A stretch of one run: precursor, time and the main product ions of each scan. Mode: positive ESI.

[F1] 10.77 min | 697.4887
mz 117.095 abund 81, mz 175.134 abund 51, mz 361.221 abund 45, mz 380.248 abund 62, mz 389.252 abund 73, mz 395.251 abund 57, mz 409.267 abund 65, mz 419.262 abund 72, mz 424.274 abund 95, mz 424.775 abund 42, mz 438.290 abund 66, mz 447.293 abund 100, mz 453.294 abund 85, mz 453.795 abund 43, mz 467.309 abund 65, mz 477.303 abund 61, mz 482.313 abund 89, mz 482.818 abund 45, mz 496.331 abund 50, mz 505.337 abund 83, mz 511.335 abund 59, mz 535.345 abund 45, mz 540.358 abund 45, mz 563.377 abund 80, mz 593.387 abund 56, mz 621.420 abund 77, mz 651.428 abund 66, mz 679.459 abund 83

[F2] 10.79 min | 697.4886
mz 117.095 abund 8, mz 175.137 abund 5, mz 361.222 abund 4, mz 366.232 abund 4, mz 380.250 abund 5, mz 389.254 abund 8, mz 395.255 abund 5, mz 409.271 abund 6, mz 419.264 abund 6, mz 424.275 abund 7, mz 438.292 abund 6, mz 447.295 abund 8, mz 453.298 abund 8, mz 467.312 abund 7, mz 477.307 abund 6, mz 482.317 abund 8, mz 496.332 abund 4, mz 505.338 abund 7, mz 511.338 abund 6, mz 511.840 abund 4, mz 535.349 abund 4, mz 540.362 abund 5, mz 563.379 abund 7, mz 593.390 abund 5, mz 621.423 abund 6, mz 651.433 abund 5, mz 679.466 abund 7, mz 697.480 abund 100

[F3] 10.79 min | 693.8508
mz 117.095 abund 90, mz 157.126 abund 50, mz 175.137 abund 73, mz 233.178 abund 47, mz 361.224 abund 49, mz 380.250 abund 51, mz 389.253 abund 74, mz 395.255 abund 70, mz 409.271 abund 55, mz 419.264 abund 85, mz 424.276 abund 73, mz 438.292 abund 66, mz 447.295 abund 95, mz 453.295 abund 82, mz 453.800 abund 40, mz 467.312 abund 61, mz 477.306 abund 66, mz 482.319 abund 67, mz 496.335 abund 57, mz 505.337 abund 80, mz 511.339 abund 57, mz 535.348 abund 59, mz 540.358 abund 44, mz 563.378 abund 73, mz 593.391 abund 54, mz 621.423 abund 79, mz 651.434 abund 65, mz 679.464 abund 100

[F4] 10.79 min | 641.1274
mz 87.049 abund 16, mz 99.085 abund 23, mz 108.090 abund 24, mz 115.079 abund 19, mz 117.095 abund 57, mz 157.127 abund 20, mz 175.136 abund 41, mz 233.178 abund 29, mz 313.202 abund 27, mz 331.212 abund 22, mz 371.244 abund 19, mz 380.248 abund 29, mz 389.254 abund 73, mz 409.270 abund 39, mz 429.286 abund 19, mz 438.292 abund 46, mz 438.794 abund 16, mz 447.296 abund 100, mz 448.299 abund 22, mz 467.312 abund 39, mz 496.333 abund 28, mz 505.337 abund 83, mz 506.342 abund 18, mz 525.353 abund 17, mz 563.380 abund 63, mz 564.382 abund 24, mz 621.422 abund 66, mz 622.424 abund 19

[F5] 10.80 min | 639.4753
mz 87.049 abund 23, mz 99.084 abund 25, mz 115.080 abund 26, mz 117.095 abund 92, mz 157.126 abund 33, mz 175.136 abund 66, mz 233.178 abund 33, mz 313.202 abund 33, mz 331.210 abund 36, mz 351.232 abund 26, mz 371.244 abund 24, mz 380.250 abund 44, mz 389.253 abund 91, mz 409.271 abund 61, mz 409.770 abund 29, mz 438.292 abund 71, mz 438.796 abund 27, mz 447.297 abund 79, mz 448.297 abund 27, mz 467.313 abund 67, mz 496.332 abund 38, mz 496.834 abund 28, mz 505.338 abund 100, mz 506.341 abund 32, mz 525.351 abund 34, mz 554.377 abund 22, mz 563.379 abund 62, mz 621.423 abund 69

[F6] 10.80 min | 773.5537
mz 87.049 abund 29, mz 99.085 abund 61, mz 115.079 abund 49, mz 117.095 abund 100, mz 133.091 abund 27, mz 157.127 abund 46, mz 175.136 abund 54, mz 233.177 abund 43, mz 396.245 abund 25, mz 402.261 abund 25, mz 425.263 abund 24, mz 447.296 abund 34, mz 454.287 abund 25, mz 461.300 abund 23, mz 483.306 abund 30, mz 505.340 abund 42, mz 512.327 abund 28, mz 541.346 abund 25, mz 563.385 abund 36, mz 570.367 abund 28, mz 653.407 abund 26, mz 679.467 abund 50, mz 723.494 abund 23, mz 737.509 abund 33, mz 769.497 abund 30, mz 769.850 abund 38, mz 770.186 abund 51, mz 770.513 abund 40

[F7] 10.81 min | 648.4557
mz 117.095 abund 4, mz 175.137 abund 3, mz 313.203 abund 3, mz 331.210 abund 2, mz 351.228 abund 3, mz 371.243 abund 3, mz 380.251 abund 5, mz 389.254 abund 8, mz 409.271 abund 6, mz 409.773 abund 3, mz 438.291 abund 6, mz 438.793 abund 3, mz 447.296 abund 9, mz 448.300 abund 3, mz 467.313 abund 6, mz 467.814 abund 3, mz 496.333 abund 5, mz 496.835 abund 3, mz 505.338 abund 8, mz 525.355 abund 4, mz 563.379 abund 7, mz 564.382 abund 2, mz 621.422 abund 8, mz 622.424 abund 3, mz 645.432 abund 4, mz 645.679 abund 5, mz 645.932 abund 4, mz 648.447 abund 100

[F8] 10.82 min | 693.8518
mz 117.095 abund 100, mz 157.126 abund 45, mz 175.137 abund 79, mz 233.177 abund 54, mz 361.222 abund 54, mz 380.250 abund 63, mz 389.253 abund 82, mz 395.256 abund 60, mz 409.270 abund 76, mz 419.265 abund 72, mz 424.277 abund 83, mz 438.291 abund 51, mz 447.296 abund 100, mz 453.298 abund 87, mz 467.313 abund 64, mz 477.307 abund 68, mz 482.320 abund 68, mz 482.820 abund 42, mz 496.333 abund 50, mz 505.339 abund 90, mz 511.339 abund 62, mz 535.347 abund 58, mz 540.360 abund 59, mz 563.379 abund 84, mz 593.389 abund 56, mz 621.423 abund 85, mz 651.431 abund 70, mz 679.463 abund 80

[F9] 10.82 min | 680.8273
mz 117.095 abund 100, mz 157.126 abund 48, mz 175.136 abund 54, mz 233.178 abund 43, mz 373.240 abund 39, mz 375.236 abund 37, mz 389.254 abund 61, mz 402.261 abund 45, mz 409.272 abund 44, mz 431.282 abund 64, mz 433.278 abund 55, mz 438.290 abund 59, mz 447.295 abund 71, mz 460.305 abund 48, mz 467.313 abund 41, mz 489.325 abund 41, mz 491.322 abund 52, mz 496.336 abund 36, mz 505.336 abund 77, mz 563.377 abund 63, mz 607.404 abund 47, mz 621.423 abund 57, mz 665.448 abund 60, mz 677.464 abund 59, mz 677.800 abund 63, mz 678.458 abund 88, mz 678.701 abund 65, mz 678.952 abund 61

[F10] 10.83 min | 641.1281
mz 87.049 abund 18, mz 99.085 abund 20, mz 115.079 abund 19, mz 117.095 abund 63, mz 157.125 abund 23, mz 175.137 abund 50, mz 233.178 abund 27, mz 313.201 abund 20, mz 331.213 abund 20, mz 351.227 abund 18, mz 371.244 abund 20, mz 380.250 abund 33, mz 389.253 abund 76, mz 409.269 abund 37, mz 429.284 abund 18, mz 438.291 abund 40, mz 438.795 abund 20, mz 447.296 abund 100, mz 448.299 abund 21, mz 467.313 abund 39, mz 496.332 abund 29, mz 505.337 abund 77, mz 506.341 abund 20, mz 525.355 abund 20, mz 554.375 abund 17, mz 563.380 abund 63, mz 564.382 abund 19, mz 621.424 abund 56

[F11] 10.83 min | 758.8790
mz 99.085 abund 59, mz 115.080 abund 47, mz 117.095 abund 100, mz 133.090 abund 32, mz 157.126 abund 74, mz 175.136 abund 78, mz 186.127 abund 32, mz 233.178 abund 49, mz 389.253 abund 39, mz 409.268 abund 35, mz 432.273 abund 35, mz 435.256 abund 32, mz 438.292 abund 32, mz 439.281 abund 34, mz 447.294 abund 45, mz 461.294 abund 37, mz 490.316 abund 36, mz 505.337 abund 35, mz 519.340 abund 50, mz 563.379 abund 42, mz 577.376 abund 33, mz 621.422 abund 42, mz 679.464 abund 41, mz 725.469 abund 33, mz 737.508 abund 55, mz 755.178 abund 42, mz 755.513 abund 68, mz 755.847 abund 57

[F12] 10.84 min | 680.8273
mz 99.084 abund 44, mz 117.094 abund 98, mz 157.124 abund 45, mz 175.136 abund 67, mz 233.176 abund 42, mz 373.237 abund 40, mz 375.236 abund 52, mz 389.251 abund 75, mz 402.259 abund 54, mz 409.266 abund 52, mz 431.280 abund 65, mz 433.277 abund 71, mz 438.288 abund 62, mz 447.292 abund 100, mz 460.303 abund 68, mz 467.310 abund 50, mz 489.322 abund 55, mz 491.318 abund 68, mz 496.330 abund 42, mz 505.333 abund 80, mz 549.360 abund 66, mz 563.375 abund 78, mz 607.402 abund 72, mz 621.418 abund 75, mz 665.443 abund 89, mz 677.456 abund 41, mz 677.794 abund 43, mz 678.698 abund 35

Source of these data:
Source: Mus musculus
Acquired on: impact
Time: day 90 post-infection
Latitude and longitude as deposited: 32.84 N, 117.26 W
Infection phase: post
Health: healthy
Material: feces
Extract: 50% methanol
Method: LC-MS C18 positive ESI, maXis Impact
Treatment: uninfected control
Tags: Chagas, fecal, Trypanosoma cruzi
Repository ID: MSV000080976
